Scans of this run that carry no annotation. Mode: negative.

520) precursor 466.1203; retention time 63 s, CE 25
• 79.9558;24
• 124.0056;999

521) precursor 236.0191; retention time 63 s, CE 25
• 79.9555;15
• 88.0387;13
• 89.0228;31
• 124.0055;999
• 236.0190;54

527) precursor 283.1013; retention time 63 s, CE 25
• 89.0227;47
• 101.0223;23
• 103.0383;717
• 112.9838;52
• 113.0227;24
• 124.0056;13
• 144.8989;13
• 150.0397;21
• 151.0242;999
• 151.0450;18
• 161.0919;10
• 215.0077;11
• 215.0897;14
• 221.1886;11
• 229.2436;16
• 239.1997;13
• 265.1788;26

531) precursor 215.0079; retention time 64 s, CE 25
• 89.0227;7
• 103.0382;6
• 215.0079;999

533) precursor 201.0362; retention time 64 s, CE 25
• 89.0226;999
• 201.0362;110

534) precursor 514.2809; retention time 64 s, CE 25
• 128.5665;11
• 514.2806;999

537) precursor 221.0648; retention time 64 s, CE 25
• 75.0069;31
• 83.0122;109
• 85.0277;283
• 87.0070;101
• 89.0227;67
• 95.0121;42
• 99.0070;97
• 101.0227;912
• 102.0260;12
• 111.0071;39
• 111.0796;10
• 113.0227;299
• 119.0331;15
• 129.0173;26
• 131.0332;168
• 136.9836;11
• 141.0177;16
• 143.0336;15
• 144.0122;11
• 145.0599;14
• 148.9898;28
• 153.0151;41
• 159.0282;39
• 161.0434;53
• 177.0318;12
• 177.0888;20
• 221.0645;999

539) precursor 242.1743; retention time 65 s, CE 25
• 78.9575;69
• 88.0387;12
• 89.0227;50
• 90.0267;6
• 93.0086;5
• 109.0392;15
• 130.0491;43
• 130.0596;8
• 130.0857;9
• 131.0810;6
• 152.9939;85
• 158.0809;7
• 168.0413;235
• 171.0050;16
• 174.0215;10
• 181.1579;49
• 182.0802;9
• 183.8733;6
• 224.1630;13
• 225.1478;162
• 242.1743;999

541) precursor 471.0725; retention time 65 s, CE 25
• 89.0228;95
• 97.0281;30
• 97.0637;39
• 101.0227;129
• 113.0228;62
• 120.1151;25
• 126.1074;26
• 128.9577;999
• 143.0334;87
• 156.9887;27
• 161.0439;395
• 179.0539;169
• 221.0644;291
• 236.9283;24
• 263.0762;32
• 267.0733;37
• 269.2061;29
• 305.0244;242
• 341.1060;64

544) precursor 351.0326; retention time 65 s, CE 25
• 112.9839;48
• 135.0291;87
• 151.0244;24
• 195.1382;23
• 215.0828;13
• 226.8732;27
• 267.0715;999
• 267.1200;17
• 283.0655;64

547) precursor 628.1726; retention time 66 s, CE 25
• 79.9553;41
• 124.0055;999
• 181.9365;27
• 207.9671;41
• 568.2936;29

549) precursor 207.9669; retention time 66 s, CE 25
• 79.9556;23
• 124.0055;999
• 164.0697;14

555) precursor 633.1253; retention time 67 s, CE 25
• 89.0227;65
• 101.0225;239
• 128.9576;336
• 143.0333;99
• 156.1565;36
• 161.0437;668
• 179.0539;255
• 221.0650;87
• 227.7693;104
• 263.0756;45
• 305.0259;96
• 341.1064;126
• 383.1169;999
• 425.1259;120
• 467.0772;234
• 540.3595;41

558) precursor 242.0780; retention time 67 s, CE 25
• 78.9573;87
• 88.0384;16
• 89.0226;62
• 103.9273;9
• 109.0390;12
• 130.0491;43
• 131.0806;11
• 152.9939;121
• 158.0803;10
• 168.0413;344
• 171.0045;29
• 181.1573;65
• 224.1630;20
• 225.1476;200
• 242.0780;999

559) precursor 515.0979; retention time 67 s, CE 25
• 89.0227;999
• 124.0052;82
• 144.8848;80
• 168.0367;80
• 172.9841;495
• 324.1857;70
• 456.0253;71

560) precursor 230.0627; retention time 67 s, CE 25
• 89.0227;343
• 99.9240;21
• 110.9271;10
• 111.0121;10
• 118.0491;999
• 146.0634;21
• 185.9597;16
• 186.0364;55
• 230.0629;209

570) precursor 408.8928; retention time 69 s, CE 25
• 89.0227;499
• 110.9348;83
• 112.9838;148
• 157.0099;999
• 157.0343;99
• 172.9840;143
• 221.0643;143
• 289.0535;178
• 307.8734;78
• 328.9684;80

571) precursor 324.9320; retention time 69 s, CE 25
• 89.0227;999
• 112.9839;109
• 145.0599;390
• 157.0101;738
• 231.8848;57
• 267.0721;53
• 307.1906;63

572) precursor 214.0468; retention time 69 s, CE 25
• 78.9572;85
• 88.0386;53
• 93.0774;21
• 130.0608;22
• 130.0854;53
• 138.8522;20
• 140.0099;468
• 141.1828;18
• 146.0438;27
• 146.0634;95
• 152.9939;115
• 153.1260;29
• 197.1154;47
• 214.0464;999

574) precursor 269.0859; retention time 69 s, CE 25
• 89.0227;999
• 101.0227;15
• 113.0225;12
• 119.0334;17
• 179.0545;17

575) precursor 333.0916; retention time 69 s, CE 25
• 89.0227;999
• 110.0230;26
• 111.0181;16
• 112.9838;70
• 200.0546;55
• 243.0603;313
• 243.0890;10

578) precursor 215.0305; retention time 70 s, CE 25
• 214.9690;5
• 215.0078;999
• 215.0468;7
• 215.0566;9
• 215.1255;6

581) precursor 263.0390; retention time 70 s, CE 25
• 89.0227;999
• 99.0069;106
• 101.0226;190
• 112.9863;112
• 113.0225;81
• 119.0335;99
• 135.0292;230
• 142.9967;285
• 147.0661;145
• 151.0244;406
• 151.0371;57
• 166.9496;39
• 172.9750;44
• 173.0066;190
• 190.9863;44
• 195.0495;68
• 231.1858;58
• 233.0849;74
• 235.0128;55
• 263.0363;42

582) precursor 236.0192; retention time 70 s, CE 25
• 88.0384;13
• 89.0225;77
• 103.9184;22
• 108.0105;24
• 110.9373;11
• 116.0331;10
• 124.0055;999
• 146.9363;10
• 164.0700;14
• 168.0255;29
• 190.9261;11
• 236.0185;51

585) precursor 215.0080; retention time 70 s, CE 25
• 214.9585;9
• 215.0078;999
• 215.1263;6

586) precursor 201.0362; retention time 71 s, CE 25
• 89.0226;999
• 201.0362;104

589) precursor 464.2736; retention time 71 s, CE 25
• 89.0226;999
• 124.0060;44
• 125.0307;23
• 200.0641;21

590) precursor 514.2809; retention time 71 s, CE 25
• 112.9843;10
• 194.0522;8
• 230.7500;12
• 317.2101;26
• 418.2073;8
• 438.3116;9
• 514.2806;999

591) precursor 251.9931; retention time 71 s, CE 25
• 79.9556;18
• 89.0228;37
• 124.0055;999
• 168.0262;88
• 228.0854;19
• 251.9902;13

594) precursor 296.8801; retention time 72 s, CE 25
• 117.0540;59
• 128.9576;999
• 135.0775;47
• 145.0598;108

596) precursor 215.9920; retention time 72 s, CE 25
• 89.0226;28
• 104.0335;75
• 144.0073;23
• 148.0415;10
• 215.9914;999

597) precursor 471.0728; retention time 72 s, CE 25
• 89.0226;105
• 93.8672;51
• 97.0640;67
• 101.0231;92
• 113.0227;78
• 115.0396;40
• 119.0342;42
• 128.9577;999
• 143.0336;69
• 161.0437;338
• 168.0287;43
• 179.0549;110
• 217.0098;60
• 218.9786;207
• 221.0652;255
• 233.1016;44
• 255.2314;53
• 305.0259;225
• 350.9446;40

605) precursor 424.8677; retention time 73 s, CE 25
• 89.0226;999
• 101.0228;329
• 113.0224;115
• 128.9581;123
• 143.0335;115
• 161.0435;462
• 172.9837;934
• 179.0538;137
• 188.9477;167
• 221.0659;617
• 305.0274;192
• 314.0743;97
• 338.7428;96
• 359.0349;101

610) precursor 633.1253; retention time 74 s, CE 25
• 101.0228;256
• 128.9580;725
• 144.8981;190
• 161.0435;910
• 179.0541;349
• 221.0656;210
• 341.1070;199
• 354.9017;187
• 372.7664;166
• 383.1148;999
• 467.0804;458
• 598.8676;178

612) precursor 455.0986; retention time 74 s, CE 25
• 112.9839;999
• 118.9296;145
• 124.0059;306
• 177.0598;150
• 218.9800;745
• 231.1072;180
• 337.2954;139

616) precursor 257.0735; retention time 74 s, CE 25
• 84.8786;21
• 89.0227;450
• 101.0589;34
• 104.9521;41
• 110.9233;21
• 125.0449;36
• 127.0495;60
• 128.0335;25
• 129.0538;115
• 131.1560;22
• 138.9541;25
• 145.0600;999
• 168.0251;27
• 172.9839;58
• 195.1372;102
• 213.1476;80
• 239.1256;33
• 239.1633;55

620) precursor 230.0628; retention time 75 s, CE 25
• 83.0154;18
• 87.9101;18
• 89.0227;346
• 96.9211;17
• 97.0114;17
• 99.9242;40
• 110.9278;30
• 118.0491;999
• 146.0637;35
• 150.8765;21
• 166.8786;19
• 185.9603;70
• 186.0364;56
• 230.0630;220

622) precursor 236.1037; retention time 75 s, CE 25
• 79.9557;19
• 87.9236;15
• 89.0226;133
• 103.9185;50
• 108.0109;40
• 116.0335;14
• 124.0056;999
• 168.0257;78
• 192.1138;48
• 218.0939;25
• 236.1038;779

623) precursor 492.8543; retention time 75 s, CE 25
• 81.1069;77
• 89.0226;365
• 110.9362;89
• 112.9839;205
• 120.8540;82
• 157.0101;999
• 172.9842;302
• 227.2024;233
• 295.2264;185

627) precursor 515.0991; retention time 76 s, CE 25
• 89.0226;999
• 172.9839;395
• 218.9809;152
• 263.0068;295

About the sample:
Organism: Mus musculus
MS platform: Thermo Q Exactive Plus Orbitrap
This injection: genotype: wild type; material: liver; time: 16 weeks; method: negative mode, reversed phase C18; treatment: high-fat diet; chromatography: Reversed phase; ACQUITY UPLC CSH C18 (100 x 2.1mm,1.7um)
Dataset: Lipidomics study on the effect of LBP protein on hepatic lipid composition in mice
